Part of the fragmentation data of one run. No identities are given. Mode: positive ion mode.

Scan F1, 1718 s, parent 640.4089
MZ  Height
86.097  1000
310.275  590
338.270  240
312.290  223
311.278  178
551.416  96
340.286  90
312.156  70
314.208  62
550.350  62
284.258  59
201.123  56
313.293  54
298.275  53
87.100  50
339.274  49
72.081  49
383.231  46

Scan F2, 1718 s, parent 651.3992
MZ  Height
310.275  1000
86.097  987
312.290  334
338.270  277
311.278  207
340.286  133
313.293  81
292.264  77
339.273  59
551.418  56
87.100  46
540.302  42
72.081  40
201.125  37
356.280  36
341.288  36
326.174  34
327.235  32

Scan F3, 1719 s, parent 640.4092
MZ  Height
86.097  1000
310.274  583
338.270  246
311.278  150
312.290  134
550.349  61
312.156  60
201.124  59
298.275  55
339.273  54
340.284  48
551.419  46
292.264  44
72.081  42
314.207  42
87.100  39
500.308  39
494.264  32

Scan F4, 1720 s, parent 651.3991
MZ  Height
310.275  1000
86.096  922
338.269  262
312.290  237
311.278  205
340.285  83
292.264  73
339.274  61
551.418  51
313.294  49
87.100  49
540.302  36

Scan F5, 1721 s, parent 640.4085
MZ  Height
86.097  1000
310.275  695
338.270  305
311.278  150
550.349  110
312.290  71
339.273  65
201.124  65
314.208  61
312.156  60
87.100  56
292.264  43
72.081  39
213.088  39
296.197  36
551.417  36
318.203  35
298.274  34

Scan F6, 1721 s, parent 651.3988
MZ  Height
310.275  1000
86.097  815
338.270  256
311.279  210
312.290  160
292.264  97
340.285  57
339.273  53
87.099  53
540.301  42
313.292  39

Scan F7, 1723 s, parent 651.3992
MZ  Height
310.275  1000
86.097  744
338.270  288
311.278  220
312.290  161
292.264  84
339.272  61
340.285  58
313.294  37
540.302  37
87.100  35

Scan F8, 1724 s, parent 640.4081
MZ  Height
86.096  1000
310.275  692
338.270  299
311.278  152
550.350  104
312.156  73
339.273  72
201.124  67
87.100  61
312.290  49
314.208  44
318.203  43
292.264  40
500.309  37
72.081  36
213.088  33
205.119  32
296.198  30

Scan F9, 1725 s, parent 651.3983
MZ  Height
310.275  1000
86.097  696
338.270  271
311.278  209
312.290  180
292.264  72
340.285  68
339.273  54
313.294  41
540.301  39
87.100  37

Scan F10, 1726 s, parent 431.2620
MZ  Height
213.093  1000
263.075  974
398.070  455
431.264  361
380.060  237
185.061  206
262.067  161
356.060  151
399.075  142
264.078  131
214.096  130
265.071  116
190.032  107
235.043  58
143.012  52
381.064  52
429.321  50
357.062  48

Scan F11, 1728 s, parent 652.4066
MZ  Height
86.097  1000
310.275  849
312.291  714
338.270  214
340.285  209
313.293  185
311.278  171
292.264  61
341.289  55
87.100  52
339.273  48
540.303  45
294.280  42
551.417  37

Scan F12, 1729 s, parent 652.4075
MZ  Height
312.290  1000
86.097  899
310.275  458
340.285  252
313.294  208
338.269  101
311.279  95
294.280  67
540.303  55
341.289  54
292.263  40
72.081  34
87.100  33
551.418  31

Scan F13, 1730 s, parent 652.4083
MZ  Height
312.290  1000
86.097  872
310.274  305
340.285  292
313.294  238
338.270  78
311.278  72
341.289  71
87.100  60
294.280  52
540.299  47
551.415  41
292.263  31

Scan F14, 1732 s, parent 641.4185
MZ  Height
86.097  1000
312.290  704
340.285  271
310.275  156
313.294  131
284.259  124
552.365  79
201.123  66
87.100  62
338.271  57
341.290  51
314.208  51
312.253  50
318.202  49
326.172  46
213.088  46
312.155  41
500.309  36

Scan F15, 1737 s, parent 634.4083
MZ  Height
86.096  1000
284.259  722
312.254  317
285.263  147
524.334  137
326.172  78
313.257  67
201.123  64
87.100  59
314.208  54
525.337  41
318.203  37
296.198  37
518.319  34
431.287  32
213.088  32
508.277  31

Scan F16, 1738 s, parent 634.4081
MZ  Height
86.096  1000
284.259  634
312.254  261
285.263  128
524.334  120
326.172  62
201.124  57
87.100  54
313.257  50
314.208  45
525.337  35
213.087  34
296.197  31
318.203  30

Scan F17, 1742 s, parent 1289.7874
MZ  Height
1289.795  1000
1267.813  20
1268.817  17
956.567  16
1269.818  14
964.634  13
631.404  11
827.525  10
782.527  10
957.570  9
653.385  9
1095.728  9
1270.822  8
653.887  8
1249.806  6
828.529  6
637.419  6
1251.812  5

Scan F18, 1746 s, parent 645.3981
MZ  Height
284.259  1000
86.097  700
312.254  281
285.262  194
313.258  62
266.249  60
540.301  45
87.100  40

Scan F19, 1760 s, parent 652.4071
MZ  Height
312.290  1000
86.097  677
340.286  283
313.294  214
341.288  72
294.280  63
226.217  47
87.100  44
551.416  44
72.081  39
314.297  38
526.284  33

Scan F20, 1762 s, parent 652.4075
MZ  Height
312.290  1000
86.097  667
340.285  286
313.293  245
341.289  75
551.416  62
294.280  57
87.100  37
314.297  35
526.286  33

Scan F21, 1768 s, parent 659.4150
MZ  Height
312.290  1000
86.097  677
340.286  352
313.294  222
341.289  67
294.280  58
87.100  38
540.300  33

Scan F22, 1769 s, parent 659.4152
MZ  Height
312.291  1000
86.097  555
340.285  294
313.294  234
341.289  69
294.280  62
87.100  34
540.301  32

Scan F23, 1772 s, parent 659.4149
MZ  Height
312.291  1000
86.097  674
340.286  290
313.294  218
341.289  71
294.280  69
540.302  41
87.100  41

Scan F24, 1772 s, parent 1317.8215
MZ  Height
1317.827  1000
1295.845  22
1296.852  16
1297.844  12
956.564  8
667.901  8
957.569  8
827.522  7
667.402  7
828.527  7
978.651  6
744.487  5
1298.854  5

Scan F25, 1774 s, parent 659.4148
MZ  Height
312.290  1000
86.096  739
340.285  271
313.294  229
341.288  55
294.280  53
87.100  42
540.301  40
314.297  32

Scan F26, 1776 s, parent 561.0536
MZ  Height
424.008  1000
426.005  661
425.011  257
427.008  148
428.003  95

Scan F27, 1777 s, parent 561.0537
MZ  Height
424.008  1000
426.005  629
425.011  252
427.008  143
428.002  92

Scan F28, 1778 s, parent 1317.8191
MZ  Height
1317.826  1000
1315.812  56
1314.805  20
1297.849  16
1296.851  15
665.451  15
1295.846  14
666.452  13
649.359  13
846.485  12
827.524  12
979.654  11
975.524  11
631.403  9
956.565  9
847.487  9
667.907  9
650.364  9

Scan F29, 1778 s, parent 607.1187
MZ  Height
543.069  1000
544.072  352
545.069  128
501.058  126
525.058  72
220.043  61
502.061  38
546.071  35

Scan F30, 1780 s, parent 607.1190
MZ  Height
543.069  1000
544.072  352
545.069  140
501.059  126
525.057  63
502.062  45
220.043  44
546.068  30

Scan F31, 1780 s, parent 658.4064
MZ  Height
312.290  1000
86.097  728
340.285  267
310.274  253
313.294  201
341.288  66
294.280  63
338.270  61
311.279  46
540.302  39
104.053  36
314.296  31
87.100  30

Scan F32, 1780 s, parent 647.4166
MZ  Height
86.097  1000
312.290  552
340.285  219
310.274  198
313.293  121
338.270  76
552.365  64
326.172  60
87.100  58
314.208  54
201.124  50
341.289  50
311.279  38
318.204  31
508.277  31

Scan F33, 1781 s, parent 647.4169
MZ  Height
86.096  1000
312.290  499
310.275  219
340.285  176
313.294  109
338.270  78
87.100  65
326.172  54
314.209  51
201.124  51
552.364  46
341.289  41
311.278  41
318.202  31
284.259  30

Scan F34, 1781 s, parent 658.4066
MZ  Height
312.290  1000
86.096  896
310.275  425
340.285  317
313.294  223
338.269  108
311.278  83
341.289  70
104.053  60
87.100  49
294.280  41
540.301  41
552.366  37
201.124  32

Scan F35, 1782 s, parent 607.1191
MZ  Height
543.069  1000
544.072  346
501.058  130
545.070  122
525.057  64
502.062  41
220.044  38

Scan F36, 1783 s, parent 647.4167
MZ  Height
86.096  1000
312.290  521
310.275  284
340.285  202
338.269  115
313.294  106
311.279  60
326.172  58
87.100  56
552.364  47
314.208  46
341.289  38
201.124  37
550.350  35
213.087  33
339.273  31

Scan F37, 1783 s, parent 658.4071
MZ  Height
86.097  1000
312.290  977
310.275  539
340.285  277
313.293  193
338.270  169
311.279  120
341.289  64
87.100  58
294.280  54
104.053  53
339.273  41
552.365  39
540.300  37
292.265  34

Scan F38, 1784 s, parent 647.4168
MZ  Height
86.096  1000
312.290  541
310.275  325
340.285  163
338.270  158
313.294  119
311.278  75
326.172  67
314.208  51
87.100  47
201.124  46
294.280  44
550.350  43
339.273  35
552.364  33
284.259  32

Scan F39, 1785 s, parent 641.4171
MZ  Height
86.097  1000
312.291  578
340.285  224
313.293  122
310.274  114
312.156  102
390.047  81
314.208  74
538.348  70
201.124  60
341.289  55
298.275  43
87.100  43
296.197  41
284.259  38
318.203  36
427.291  35
205.118  35

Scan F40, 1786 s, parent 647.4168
MZ  Height
86.097  1000
310.275  549
312.290  359
338.270  236
311.279  106
340.285  101
550.349  71
87.100  64
313.294  58
326.171  55
314.209  54
201.124  51
339.273  47
296.197  35
318.202  31

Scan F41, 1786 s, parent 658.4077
MZ  Height
310.275  1000
86.097  744
312.290  326
338.269  281
311.278  225
340.285  111
292.264  74
313.294  70
343.229  62
339.272  60
540.301  40
87.100  36

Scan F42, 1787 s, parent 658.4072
MZ  Height
310.275  1000
86.097  630
338.270  280
311.278  223
312.290  135
292.264  71
339.273  64
540.301  44
340.284  41
87.100  36
313.293  31

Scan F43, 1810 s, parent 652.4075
MZ  Height
312.290  1000
86.097  651
340.286  267
313.294  205
341.289  59
294.280  51
298.276  42
87.100  38
284.259  34
540.300  34
310.275  34

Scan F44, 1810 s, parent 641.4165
MZ  Height
86.097  1000
312.290  670
340.285  266
313.294  136
552.365  93
341.289  74
312.156  63
201.124  61
87.100  54
314.208  47
213.087  40
318.203  35
500.309  33

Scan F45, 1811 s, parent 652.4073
MZ  Height
312.290  1000
86.097  597
340.285  296
313.294  228
341.289  71
294.280  59
540.301  47
87.100  42

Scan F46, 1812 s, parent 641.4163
MZ  Height
86.097  1000
312.290  641
340.285  262
313.294  157
552.365  114
312.156  61
341.289  59
201.124  57
87.100  56
314.208  49
553.369  38
318.203  35
500.309  34
296.198  33
213.088  33

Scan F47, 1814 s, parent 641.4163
MZ  Height
86.097  1000
312.291  587
340.285  247
313.294  132
552.365  101
312.156  61
341.289  60
87.100  57
201.124  57
314.208  46
318.203  35
553.369  34
500.309  33
213.088  32
296.198  30

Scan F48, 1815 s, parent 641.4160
MZ  Height
86.097  1000
312.291  593
340.286  240
313.294  134
552.365  98
87.100  62
312.156  56
341.289  55
201.124  51
314.208  38
553.368  36
213.088  34
500.309  33
318.204  32

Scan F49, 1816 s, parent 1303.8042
MZ  Height
1303.812  1000
1283.834  12
1282.836  12
1281.829  8
943.557  6
813.509  6
651.433  6
942.553  6
631.405  5

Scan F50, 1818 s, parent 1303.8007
MZ  Height
1303.810  1000
1283.840  13
1282.833  12
813.509  9
1281.832  9
942.550  6
814.508  6
1284.852  5
815.514  5

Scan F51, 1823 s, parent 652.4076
MZ  Height
312.291  1000
86.097  638
340.286  268
313.294  225
341.289  71
294.280  59
540.301  44
87.100  42

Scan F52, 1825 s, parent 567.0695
MZ  Height
567.071  1000
431.109  21
190.033  20
307.232  8
432.113  7
282.221  7
433.112  6
377.039  6
405.211  6

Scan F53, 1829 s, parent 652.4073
MZ  Height
312.290  1000
86.097  777
340.285  290
313.294  201
341.288  69
294.280  57
87.100  43
540.301  35
314.297  31

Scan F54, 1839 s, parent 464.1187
MZ  Height
432.094  1000
434.091  378
433.097  273
390.047  122
435.095  89
392.044  41
391.051  34

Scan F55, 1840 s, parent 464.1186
MZ  Height
432.094  1000
434.091  368
433.097  287
390.047  115
435.095  94
392.045  41
391.051  31

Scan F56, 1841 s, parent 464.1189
MZ  Height
432.094  1000
434.091  365
433.097  283
390.047  116
435.094  95
392.044  40
391.051  31

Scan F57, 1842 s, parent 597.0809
MZ  Height
565.056  1000
567.054  429
566.059  355
568.057  134
446.020  46
569.055  44

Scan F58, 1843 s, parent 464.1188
MZ  Height
432.094  1000
434.092  362
433.097  277
390.047  108
435.094  91
392.045  42
391.051  36

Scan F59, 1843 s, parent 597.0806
MZ  Height
565.056  1000
567.055  436
566.059  363
568.057  140
446.019  55
569.053  40

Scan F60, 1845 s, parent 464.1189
MZ  Height
432.094  1000
434.091  397
433.097  273
390.047  113
435.094  93
392.045  43
391.051  35

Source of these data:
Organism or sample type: Pseudomonas protegens
Acquired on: maXis
Preparation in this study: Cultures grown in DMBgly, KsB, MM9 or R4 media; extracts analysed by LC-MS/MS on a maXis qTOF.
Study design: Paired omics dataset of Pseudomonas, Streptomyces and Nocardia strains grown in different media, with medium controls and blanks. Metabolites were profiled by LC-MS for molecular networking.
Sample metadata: strain: Pf5; medium: DMBgly
Dataset: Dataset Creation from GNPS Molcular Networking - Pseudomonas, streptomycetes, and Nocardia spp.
